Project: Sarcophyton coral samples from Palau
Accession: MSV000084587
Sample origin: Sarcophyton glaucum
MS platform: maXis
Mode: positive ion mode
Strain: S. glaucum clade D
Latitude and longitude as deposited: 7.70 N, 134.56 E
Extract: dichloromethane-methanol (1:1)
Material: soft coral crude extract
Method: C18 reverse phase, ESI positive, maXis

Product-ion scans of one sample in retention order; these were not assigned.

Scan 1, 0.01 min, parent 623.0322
(623.032;100)
(540.004;82)
(477.985;32)
(558.014;26)
(393.962;18)
(475.990;17)
(455.982;15)
(413.971;11)
(415.965;10)
(331.943;9)
(541.006;9)
(351.950;7)
(457.978;6)
(289.929;5)
(353.946;4)
(290.915;4)
(269.922;4)

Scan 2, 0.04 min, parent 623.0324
(623.032;100)
(540.004;79)
(477.985;32)
(558.016;28)
(475.989;19)
(393.962;18)
(455.982;15)
(413.970;11)
(415.965;10)
(331.943;8)
(541.008;8)
(351.949;7)
(289.930;5)
(457.978;5)
(395.959;4)
(269.921;4)
(333.938;4)
(353.945;4)
(373.955;4)
(290.913;4)
(478.983;3)
(291.925;3)

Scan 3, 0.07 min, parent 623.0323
(623.032;100)
(540.003;77)
(477.984;29)
(558.016;27)
(393.963;18)
(475.989;17)
(455.981;15)
(415.966;11)
(413.969;10)
(541.006;9)
(331.943;8)
(351.949;7)
(457.978;5)
(289.929;5)
(353.947;4)
(373.957;4)

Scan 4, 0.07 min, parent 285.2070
(171.092;100)
(185.110;91)
(227.161;87)
(157.075;87)
(145.074;76)
(159.091;63)
(143.059;62)
(119.055;61)
(105.037;55)
(169.078;55)
(183.094;54)
(175.087;53)
(133.072;49)
(211.127;48)
(121.070;48)
(107.053;43)
(93.036;43)
(147.090;40)
(199.128;40)
(285.207;40)
(267.194;36)
(173.109;34)

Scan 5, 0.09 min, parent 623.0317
(623.031;100)
(540.003;83)
(477.985;33)
(558.015;28)
(475.989;19)
(393.962;19)
(455.981;16)
(415.967;12)
(413.970;12)
(541.005;9)
(331.943;8)
(289.930;6)
(351.950;6)
(457.978;6)
(269.921;4)
(478.982;4)

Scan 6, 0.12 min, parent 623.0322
(623.032;100)
(540.004;86)
(477.985;32)
(558.015;30)
(475.988;19)
(393.962;18)
(455.981;17)
(415.964;12)
(413.969;12)
(331.941;10)
(541.006;10)
(351.949;7)
(457.979;6)
(289.930;6)
(353.944;4)
(559.016;4)

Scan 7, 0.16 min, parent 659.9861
(341.197;100)
(355.179;54)
(343.212;43)
(357.194;40)
(342.203;29)
(339.180;27)
(325.200;17)
(359.202;15)
(356.177;15)
(340.190;12)
(326.205;11)
(358.198;9)
(622.027;8)
(346.233;7)
(345.230;7)
(323.185;6)
(344.218;6)
(356.223;6)
(418.777;6)
(359.239;5)
(361.229;5)
(344.178;5)

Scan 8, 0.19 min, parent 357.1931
(218.965;100)
(200.952;49)
(182.939;48)
(220.961;23)
(219.963;21)
(190.966;17)
(183.939;17)
(201.952;13)
(332.950;12)
(202.949;11)
(357.193;10)
(296.925;10)
(314.941;9)
(172.956;8)
(234.940;7)
(355.179;7)
(334.947;7)
(198.919;6)
(131.058;5)
(162.965;5)
(232.991;5)
(217.932;4)

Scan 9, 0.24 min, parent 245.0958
(186.077;100)
(245.096;48)
(137.043;33)
(230.071;29)
(184.061;25)
(150.052;20)
(209.072;13)
(163.061;9)
(151.059;9)
(187.081;8)
(155.056;8)
(185.068;7)
(138.050;6)
(127.990;6)
(168.065;6)
(153.039;6)
(199.087;5)
(183.054;5)
(118.093;5)
(109.977;5)
(198.059;5)
(198.906;4)

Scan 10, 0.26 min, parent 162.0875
(162.087;100)
(102.059;25)
(116.077;11)
(160.073;2)
(103.065;2)
(84.992;2)
(101.023;2)
(115.032;2)
(58.028;2)
(100.079;2)
(130.058;1)
(136.974;1)
(101.944;1)
(128.077;1)
(60.989;1)
(81.033;1)

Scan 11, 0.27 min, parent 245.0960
(186.077;100)
(245.095;43)
(137.043;31)
(230.071;28)
(184.061;25)
(150.052;19)
(209.072;12)
(155.055;10)
(151.061;9)
(199.088;8)
(168.066;7)
(187.081;7)
(138.050;6)
(183.053;6)
(185.069;6)
(163.062;5)
(199.049;5)
(153.040;5)
(110.028;5)
(166.049;4)
(169.049;4)

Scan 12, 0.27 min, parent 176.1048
(174.088;100)
(98.063;35)
(128.078;30)
(114.060;28)
(84.993;27)
(127.032;26)
(176.104;19)
(83.037;16)
(92.865;16)
(88.988;10)
(117.026;10)
(82.025;7)
(129.081;7)
(131.041;7)
(91.021;7)
(133.898;6)
(142.062;6)
(71.023;6)
(142.095;6)
(58.027;6)
(130.034;6)
(122.986;6)

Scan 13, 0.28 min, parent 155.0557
(109.044;100)
(110.052;61)
(155.055;33)
(95.026;23)
(137.044;10)
(111.058;6)

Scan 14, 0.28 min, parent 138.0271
(138.027;100)
(94.030;64)
(92.015;45)
(110.028;18)
(93.022;16)
(77.998;14)
(96.010;9)
(95.034;6)
(64.999;5)
(79.005;5)
(80.012;4)
(119.004;3)
(136.011;3)
(125.018;3)

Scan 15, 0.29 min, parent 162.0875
(162.087;100)
(144.053;50)
(115.025;18)
(102.058;16)
(143.046;11)
(116.075;8)
(117.043;7)
(101.026;6)
(86.025;6)
(93.036;5)
(145.059;5)
(91.018;5)
(80.989;4)
(72.005;4)
(147.014;4)
(107.041;4)
(108.925;3)
(127.023;3)
(111.024;3)
(146.037;3)
(160.077;3)
(84.995;3)

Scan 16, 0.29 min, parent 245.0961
(186.077;100)
(245.096;45)
(230.070;33)
(137.043;33)
(184.061;24)
(150.053;22)
(163.061;10)
(185.069;10)
(155.056;9)
(153.040;9)
(209.072;8)
(166.048;7)
(187.080;6)
(138.050;5)
(168.064;5)
(138.027;5)
(149.045;5)
(151.059;5)
(136.035;5)
(199.089;5)
(183.054;5)

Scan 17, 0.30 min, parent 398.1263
(164.046;100)
(162.029;44)
(325.106;12)
(176.047;12)
(165.050;11)
(177.055;8)
(190.028;7)
(148.024;7)
(398.126;6)
(146.034;6)
(381.100;6)
(175.015;5)
(353.102;4)

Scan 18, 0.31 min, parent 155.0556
(109.044;100)
(110.052;66)
(155.056;35)
(95.026;24)
(137.043;9)
(111.057;7)

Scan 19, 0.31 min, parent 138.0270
(138.027;100)
(94.031;48)
(92.015;44)
(110.028;17)
(93.023;13)
(79.005;11)
(77.997;10)
(96.010;6)
(125.017;4)
(136.011;4)
(95.035;4)
(65.001;3)
(80.014;3)

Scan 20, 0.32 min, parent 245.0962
(186.077;100)
(245.096;51)
(137.043;29)
(230.071;25)
(184.061;25)
(150.052;19)
(155.056;12)
(209.074;12)
(187.080;11)
(151.058;9)
(168.065;9)
(185.071;8)
(163.063;8)
(199.087;7)
(199.050;7)
(212.146;7)
(153.037;7)
(194.046;7)
(166.049;7)
(138.050;5)
(155.032;5)
(183.053;5)

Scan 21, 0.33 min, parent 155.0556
(109.044;100)
(110.052;62)
(155.056;36)
(95.027;22)
(137.043;10)
(111.058;9)
(68.011;4)

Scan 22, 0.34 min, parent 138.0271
(138.027;100)
(94.031;52)
(92.015;30)
(77.996;15)
(110.028;14)
(93.022;14)
(79.004;13)
(95.035;6)
(96.011;5)
(125.020;4)
(80.012;3)
(136.011;3)
(67.015;2)

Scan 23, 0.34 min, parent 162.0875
(162.087;100)
(102.057;17)
(144.052;14)
(117.040;8)
(131.020;7)
(58.025;7)
(121.001;6)
(115.024;6)
(105.036;5)
(116.936;5)
(130.059;5)
(145.040;5)

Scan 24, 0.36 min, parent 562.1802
(381.099;100)
(164.045;72)
(325.107;39)
(162.030;34)
(176.048;26)
(382.100;23)
(353.103;22)
(177.055;21)
(352.073;12)
(326.112;11)
(153.028;8)
(354.106;8)
(190.029;8)
(339.087;5)
(530.153;5)
(178.062;5)
(562.183;5)
(380.119;5)
(172.016;4)
(182.060;4)
(165.049;4)
(176.024;4)

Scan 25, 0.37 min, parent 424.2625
(424.263;100)
(422.250;18)
(109.034;14)
(119.056;13)
(145.074;13)
(161.071;10)
(193.100;10)
(392.237;10)
(105.036;10)
(133.074;10)
(131.059;9)
(147.054;9)
(175.086;9)
(406.247;7)
(201.105;7)
(378.218;7)
(205.102;7)
(149.071;7)
(165.064;7)
(391.162;6)
(107.053;6)
(215.089;6)

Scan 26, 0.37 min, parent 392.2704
(392.271;100)
(149.070;23)
(119.056;20)
(390.255;20)
(135.054;20)
(133.072;20)
(163.052;18)
(155.059;18)
(161.070;18)
(121.073;17)
(169.077;16)
(390.188;15)
(157.077;15)
(143.059;14)
(175.051;13)
(161.034;13)
(173.071;13)
(205.101;13)
(390.221;12)
(210.088;12)
(374.226;12)
(253.144;12)

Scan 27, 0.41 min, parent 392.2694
(124.083;100)
(375.167;72)
(390.253;70)
(93.035;64)
(135.051;58)
(161.069;58)
(374.218;58)
(358.229;58)
(194.130;57)
(145.073;53)
(163.087;52)
(390.220;51)
(163.050;49)
(105.037;46)
(131.056;44)
(121.032;44)
(137.030;43)
(392.269;42)
(149.071;40)
(189.068;39)
(375.231;38)
(197.074;38)

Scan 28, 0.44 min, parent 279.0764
(124.057;100)
(108.012;67)
(204.023;47)
(155.986;43)
(186.011;34)
(92.015;32)
(213.093;24)
(122.041;10)
(279.076;9)
(125.061;6)
(95.027;4)

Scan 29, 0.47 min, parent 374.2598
(374.259;100)
(161.071;22)
(105.037;20)
(145.073;15)
(372.242;14)
(149.070;14)
(119.057;14)
(163.048;12)
(107.053;12)
(177.068;11)
(121.070;11)
(147.090;11)
(356.248;10)
(317.163;10)
(135.052;10)
(173.072;10)
(191.084;10)
(143.057;9)
(318.195;9)
(151.049;9)
(201.109;8)
(93.034;8)

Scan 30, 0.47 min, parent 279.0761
(124.057;100)
(204.023;47)
(108.012;42)
(155.986;32)
(186.011;30)
(92.014;25)
(213.095;21)
(122.042;10)
(279.074;10)
(105.035;8)
(131.056;6)
(149.071;5)
(125.059;5)
(121.036;4)
(123.050;4)
(110.027;4)
(151.047;4)
(159.090;4)
(143.059;4)
(133.075;4)

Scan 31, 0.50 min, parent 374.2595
(374.259;100)
(359.172;16)
(189.069;14)
(356.250;10)
(121.071;8)
(177.067;8)
(311.186;7)
(107.052;7)
(131.055;7)
(145.074;6)
(58.025;6)
(93.035;6)
(105.038;5)
(163.051;5)
(187.087;5)
(149.069;5)
(133.074;5)
(173.073;5)
(159.094;5)
(153.064;5)
(147.089;5)
(185.077;4)

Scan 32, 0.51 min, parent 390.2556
(390.256;100)
(291.105;55)
(388.171;53)
(161.070;45)
(305.122;44)
(171.093;43)
(333.158;42)
(153.064;39)
(133.072;36)
(159.092;34)
(157.073;34)
(159.055;33)
(359.171;33)
(121.071;32)
(189.068;32)
(207.096;31)
(121.035;31)
(123.050;31)
(95.050;30)
(333.119;30)
(191.084;29)
(137.069;28)

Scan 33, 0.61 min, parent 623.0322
(623.032;100)
(540.004;80)
(477.985;29)
(558.014;25)
(475.988;19)
(393.962;17)
(455.982;15)
(413.969;12)
(415.967;10)
(331.944;9)
(541.006;9)
(351.949;7)
(289.930;5)
(457.979;5)
(395.957;4)
(353.946;3)

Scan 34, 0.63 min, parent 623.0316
(623.032;100)
(540.003;80)
(477.985;32)
(558.014;30)
(393.963;19)
(475.989;18)
(455.982;16)
(415.965;14)
(413.970;12)
(331.943;11)
(541.007;10)
(351.951;8)
(289.929;6)
(457.978;5)
(353.945;4)
(290.912;4)

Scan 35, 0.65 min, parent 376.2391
(376.239;100)
(317.124;53)
(157.075;40)
(275.111;40)
(289.127;34)
(135.053;29)
(105.038;24)
(209.114;24)
(107.053;24)
(133.073;23)
(187.053;22)
(145.074;21)
(255.121;21)
(119.054;21)
(161.071;20)
(149.070;19)
(163.087;19)
(359.171;18)
(147.053;17)
(143.057;17)
(93.036;17)
(131.058;16)

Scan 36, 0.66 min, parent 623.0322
(623.032;100)
(540.004;78)
(477.985;30)
(558.015;26)
(475.990;18)
(393.962;16)
(455.981;15)
(413.970;11)
(415.965;11)
(541.006;10)
(331.944;8)
(351.950;7)
(457.979;6)
(289.929;5)
(353.945;4)

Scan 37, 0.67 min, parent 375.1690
(375.167;100)
(317.123;28)
(373.188;23)
(289.126;18)
(275.110;16)
(143.057;13)
(133.073;12)
(119.056;9)
(183.094;9)
(373.152;9)
(359.173;9)
(147.055;8)
(131.057;8)
(213.108;8)
(145.075;8)
(203.086;7)
(107.054;7)
(209.112;6)
(105.038;6)
(161.071;6)
(267.161;6)
(357.161;6)

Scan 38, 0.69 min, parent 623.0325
(623.031;100)
(540.003;88)
(477.984;36)
(558.015;29)
(393.962;19)
(475.990;18)
(455.981;16)
(415.965;12)
(413.969;12)
(331.941;11)
(541.006;9)
(289.930;7)
(351.949;7)
(457.980;5)
(329.946;4)
(395.959;4)
(269.921;4)
(290.913;4)

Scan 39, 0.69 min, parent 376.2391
(376.238;100)
(317.125;24)
(157.075;23)
(119.056;19)
(145.073;18)
(131.057;17)
(133.072;17)
(183.094;16)
(209.114;16)
(147.054;16)
(105.036;16)
(143.058;15)
(155.060;14)
(169.076;14)
(159.091;13)
(123.050;13)
(275.111;13)
(358.226;12)
(267.158;12)
(175.052;12)
(161.071;12)
(359.172;12)

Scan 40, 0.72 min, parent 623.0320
(623.031;100)
(540.004;87)
(477.984;34)
(558.015;29)
(393.962;21)
(475.990;20)
(455.982;15)
(415.965;13)
(413.970;13)
(541.005;12)
(331.942;11)
(351.950;8)
(289.929;6)
(269.922;5)
(333.939;5)
(290.913;4)
(457.979;4)
(478.985;4)
(125.962;4)
(291.925;4)
(353.946;4)
(373.957;4)

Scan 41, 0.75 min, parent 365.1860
(161.071;100)
(363.167;95)
(105.037;89)
(143.059;83)
(135.051;81)
(109.032;67)
(147.054;67)
(119.055;65)
(157.076;65)
(107.053;65)
(133.071;63)
(173.073;61)
(131.056;58)
(149.070;57)
(171.092;56)
(159.093;53)
(153.065;53)
(93.034;49)
(145.075;48)
(121.072;44)
(183.094;42)
(177.067;41)

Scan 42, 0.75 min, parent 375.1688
(375.168;100)
(317.123;91)
(373.189;38)
(373.151;12)
(359.174;11)
(195.095;9)
(107.052;9)
(318.126;8)
(161.071;8)
(289.127;8)
(177.067;8)
(105.037;7)
(157.075;7)
(163.050;7)
(159.093;6)
(275.112;6)
(123.051;6)
(189.070;6)
(165.065;6)
(173.074;5)
(175.089;5)
(95.016;5)

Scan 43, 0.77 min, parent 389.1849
(389.185;100)
(387.168;30)
(301.129;21)
(343.140;18)
(359.178;13)
(371.175;12)
(341.166;8)
(373.192;8)
(149.068;8)
(161.071;7)
(159.092;7)
(329.124;7)
(331.145;7)
(275.107;6)
(357.156;6)
(105.036;6)
(287.114;6)
(205.060;5)
(203.044;5)
(147.052;5)
(171.093;5)
(299.150;5)

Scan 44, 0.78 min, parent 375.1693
(375.168;100)
(317.123;69)
(373.189;39)
(373.153;23)
(359.175;15)
(149.071;9)
(318.127;7)
(147.053;6)
(185.110;6)
(197.113;6)
(183.092;6)
(131.056;6)
(143.056;5)
(105.037;5)
(137.032;5)
(211.126;5)
(159.090;5)
(147.089;5)
(161.069;5)
(121.071;4)
(135.052;4)
(91.018;4)

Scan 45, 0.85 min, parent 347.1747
(135.051;100)
(119.055;97)
(105.037;92)
(145.075;88)
(107.053;81)
(157.076;79)
(161.071;77)
(133.074;69)
(143.058;64)
(93.035;63)
(163.050;61)
(91.019;61)
(147.055;60)
(121.034;56)
(159.057;52)
(137.032;51)
(171.092;50)
(173.072;50)
(165.067;49)
(131.057;49)
(181.076;47)
(149.069;47)

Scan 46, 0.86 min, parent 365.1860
(135.052;100)
(157.076;79)
(105.038;74)
(149.070;73)
(145.074;72)
(133.073;70)
(123.050;62)
(159.092;62)
(161.071;62)
(119.055;60)
(147.053;60)
(107.053;59)
(177.067;59)
(131.056;58)
(163.051;56)
(183.093;55)
(165.064;50)
(155.059;50)
(175.089;47)
(171.093;44)
(151.049;44)
(121.034;42)

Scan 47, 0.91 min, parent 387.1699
(387.169;100)
(341.124;61)
(329.123;53)
(343.138;43)
(357.156;33)
(355.143;32)
(341.167;30)
(371.176;28)
(119.055;27)
(107.054;26)
(359.179;26)
(301.128;25)
(385.153;22)
(257.061;22)
(258.066;20)
(331.141;19)
(369.155;18)
(188.023;17)
(93.037;16)
(191.085;14)
(205.101;14)
(275.116;13)

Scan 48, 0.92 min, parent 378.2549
(376.175;100)
(376.201;70)
(161.072;63)
(157.075;45)
(131.056;44)
(135.051;44)
(163.050;44)
(149.069;40)
(133.073;40)
(375.170;40)
(359.174;38)
(119.056;36)
(171.094;36)
(339.180;34)
(173.073;33)
(147.053;33)
(139.047;32)
(81.034;30)
(177.067;30)
(91.019;30)
(175.090;29)
(191.085;28)

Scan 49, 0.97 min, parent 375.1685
(375.169;100)
(373.191;20)
(317.160;6)
(373.147;4)
(157.078;3)
(133.075;3)
(119.055;3)
(357.155;2)
(149.069;2)
(107.055;2)
(315.142;2)
(191.080;2)
(163.086;2)
(357.191;2)
(93.036;2)
(275.111;2)
(317.123;2)
(173.070;2)
(133.037;2)
(359.164;2)
(143.057;2)
(95.051;2)

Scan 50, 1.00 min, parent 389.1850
(389.185;100)
(387.168;44)
(359.178;24)
(299.150;22)
(205.109;16)
(360.203;15)
(332.213;14)
(371.171;13)
(163.050;11)
(91.020;10)
(343.145;10)
(314.175;10)
(341.166;9)
(162.040;9)
(331.174;9)
(205.066;9)
(241.108;8)
(373.154;8)
(208.075;8)
(107.052;8)
(331.141;8)
(189.065;8)

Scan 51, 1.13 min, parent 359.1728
(359.172;100)
(301.127;67)
(357.193;47)
(302.129;14)
(119.055;13)
(107.054;11)
(157.077;10)
(131.057;10)
(155.060;9)
(159.093;8)
(145.073;8)
(183.095;7)
(171.093;7)
(191.087;7)
(197.109;7)
(156.068;7)
(105.037;7)
(175.085;7)
(341.157;7)
(195.093;6)
(147.053;6)
(161.070;6)

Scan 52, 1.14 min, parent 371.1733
(371.174;100)
(369.158;21)
(145.075;19)
(151.050;16)
(121.071;13)
(173.067;11)
(135.051;10)
(139.046;10)
(355.177;10)
(223.050;10)
(327.147;9)
(132.060;9)
(149.064;9)
(157.074;9)
(353.164;9)
(137.066;8)
(95.015;8)
(100.938;8)
(315.143;8)
(106.041;7)
(119.054;7)
(309.946;7)

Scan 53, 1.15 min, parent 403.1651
(403.163;100)
(358.226;75)
(369.156;67)
(371.170;40)
(373.152;34)
(401.190;29)
(357.128;26)
(387.169;26)
(359.172;25)
(401.148;25)
(301.166;23)
(329.131;23)
(346.227;22)
(359.227;19)
(147.053;18)
(305.124;18)
(345.158;18)
(159.056;16)
(385.149;16)
(81.034;15)
(358.125;15)
(157.075;15)

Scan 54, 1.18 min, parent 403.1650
(369.159;100)
(403.165;36)
(370.160;25)
(373.151;16)
(371.175;11)
(401.184;11)
(257.063;10)
(329.124;8)
(360.241;7)
(371.137;7)
(358.226;7)
(331.140;7)
(357.121;7)
(359.136;7)
(374.225;6)
(107.052;6)
(151.050;6)
(341.129;6)
(345.159;6)
(343.138;6)
(165.069;6)
(105.037;6)

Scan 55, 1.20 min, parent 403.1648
(369.158;100)
(403.167;18)
(257.062;12)
(329.125;11)
(370.160;11)
(371.171;9)
(373.148;8)
(401.191;6)
(343.144;6)
(301.129;5)
(243.082;5)
(357.154;4)
(385.154;4)

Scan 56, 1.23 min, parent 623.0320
(623.032;100)
(540.004;86)
(477.984;33)
(558.015;25)
(393.962;19)
(475.989;17)
(455.982;16)
(413.969;11)
(415.967;11)
(541.007;10)
(331.943;9)
(351.950;9)
(289.929;5)
(457.979;5)
(291.926;4)

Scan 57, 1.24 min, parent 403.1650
(369.158;100)
(403.164;25)
(371.167;20)
(373.151;17)
(329.123;15)
(387.169;13)
(371.139;12)
(401.182;11)
(301.128;9)
(370.163;8)
(275.108;8)
(359.171;7)
(257.063;7)
(357.126;6)
(215.040;6)
(263.110;6)
(299.147;6)
(301.162;5)
(341.160;5)
(305.126;5)
(173.072;5)
(231.079;5)

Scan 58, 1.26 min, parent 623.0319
(623.032;100)
(540.004;80)
(477.985;29)
(558.014;27)
(393.962;18)
(475.989;16)
(455.982;14)
(415.966;11)
(413.969;11)
(541.006;8)
(331.944;8)
(351.950;6)
(457.979;5)
(289.929;4)
(353.947;4)
(290.915;4)
(559.020;4)
(395.958;4)

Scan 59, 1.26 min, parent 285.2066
(157.075;100)
(171.094;91)
(227.161;90)
(145.073;89)
(159.092;79)
(105.038;73)
(211.128;72)
(131.057;65)
(185.110;64)
(169.077;61)
(285.206;60)
(175.090;58)
(143.057;57)
(121.071;56)
(147.091;56)
(119.055;53)
(183.094;52)
(156.067;51)
(225.145;50)
(197.110;50)
(267.194;47)
(95.051;46)

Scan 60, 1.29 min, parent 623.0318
(623.032;100)
(540.004;78)
(477.986;32)
(558.014;26)
(393.963;19)
(475.989;18)
(455.983;16)
(413.970;13)
(415.965;11)
(541.006;9)
(331.941;9)
(351.950;7)
(289.929;5)
(457.978;5)
(353.947;4)
(269.921;4)
(291.926;4)
(291.143;4)
(478.982;4)
(290.913;4)
